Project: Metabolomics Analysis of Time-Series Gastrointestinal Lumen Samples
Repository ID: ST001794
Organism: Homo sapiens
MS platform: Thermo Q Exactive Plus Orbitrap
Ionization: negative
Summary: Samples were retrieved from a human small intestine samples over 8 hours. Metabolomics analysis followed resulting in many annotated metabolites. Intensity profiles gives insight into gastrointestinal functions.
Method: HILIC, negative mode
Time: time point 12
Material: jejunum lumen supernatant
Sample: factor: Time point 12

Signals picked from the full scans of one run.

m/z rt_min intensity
120.573 4.63 8.4e4
144.922 4.64 3.4e5
101.932 4.64 1.5e5
206.788 4.64 8.5e4
213.783 4.64 8.4e4
115.919 4.64 5.0e5
140.984 4.64 8.9e4
132.866 4.66 3.8e5
180.811 4.66 2.6e5
178.814 4.66 6.0e5
176.816 4.66 3.6e5
144.922 4.66 3.3e5
197.807 4.66 1.3e5
116.927 4.67 2.9e5
355.123 4.67 2.4e5
326.102 4.67 1.7e5
277.118 4.67 1.1e5
204.035 4.67 1.1e5
195.809 4.68 1.0e5
115.919 4.69 5.6e5
61.987 4.69 4.6e5
144.922 4.69 3.1e5
375.155 4.69 1.9e5
243.050 4.69 1.0e5
242.052 4.70 5.3e5
112.984 4.70 4.2e5
160.934 4.71 1.7e5
243.991 4.71 1.5e5
221.902 4.71 7.5e4
112.984 4.72 3.9e5
309.082 4.72 1.4e5
460.305 4.72 1.0e5
249.097 4.72 1.0e5
162.838 4.72 9.2e4
465.320 4.73 3.1e5
136.861 4.73 2.3e5
341.108 4.73 1.6e5
205.043 4.73 1.4e5
171.040 4.73 7.7e4
531.298 4.73 1.7e5
169.832 4.74 1.4e5
167.835 4.74 1.1e5
557.314 4.74 2.5e5
516.292 4.74 1.1e5
191.018 4.76 2.7e5
377.134 4.76 1.8e5
496.272 4.76 1.6e5
528.232 4.76 7.6e4
511.300 4.77 5.0e5
486.278 4.77 1.0e5
189.980 4.77 9.0e4
65.013 4.78 3.0e5
530.230 4.78 8.3e4
589.232 4.78 1.4e5
484.281 4.79 3.5e5
448.119 4.79 3.0e5
448.237 4.79 1.7e5
450.934 4.80 1.7e5
445.700 4.81 1.9e5
448.247 4.82 3.2e5
448.227 4.82 1.2e5
549.232 4.82 1.4e5
215.008 4.83 1.2e5
449.124 4.83 1.7e5
231.050 4.84 9.3e4
250.071 4.84 8.8e4
112.329 4.85 3.7e5
448.363 4.85 3.5e5
449.135 4.85 3.0e5
448.237 4.85 2.6e5
99.736 4.85 1.4e5
449.279 4.86 4.0e5
304.211 4.86 2.0e5
448.119 4.86 4.3e5
186.039 4.86 9.1e4
65.013 4.87 2.4e5
130.049 4.88 1.5e5
557.313 4.89 2.0e5
539.322 4.89 1.9e5
538.320 4.89 4.7e5
496.272 4.89 1.3e5
548.231 4.90 3.1e5
452.317 4.90 1.9e5
112.578 4.90 1.3e5
450.927 4.92 1.8e5
531.298 4.93 2.5e5
449.345 4.93 4.6e5
448.247 4.93 3.1e5
449.489 4.93 2.4e5
231.050 4.95 1.6e5
543.227 4.95 9.5e4
449.251 4.95 8.0e4
449.135 4.96 3.3e5
445.699 4.96 2.3e5
450.934 4.96 2.2e5
449.261 4.96 1.8e5
449.337 4.97 2.6e5
482.292 4.97 7.6e4
448.122 4.98 4.9e5
743.932 4.99 1.6e5
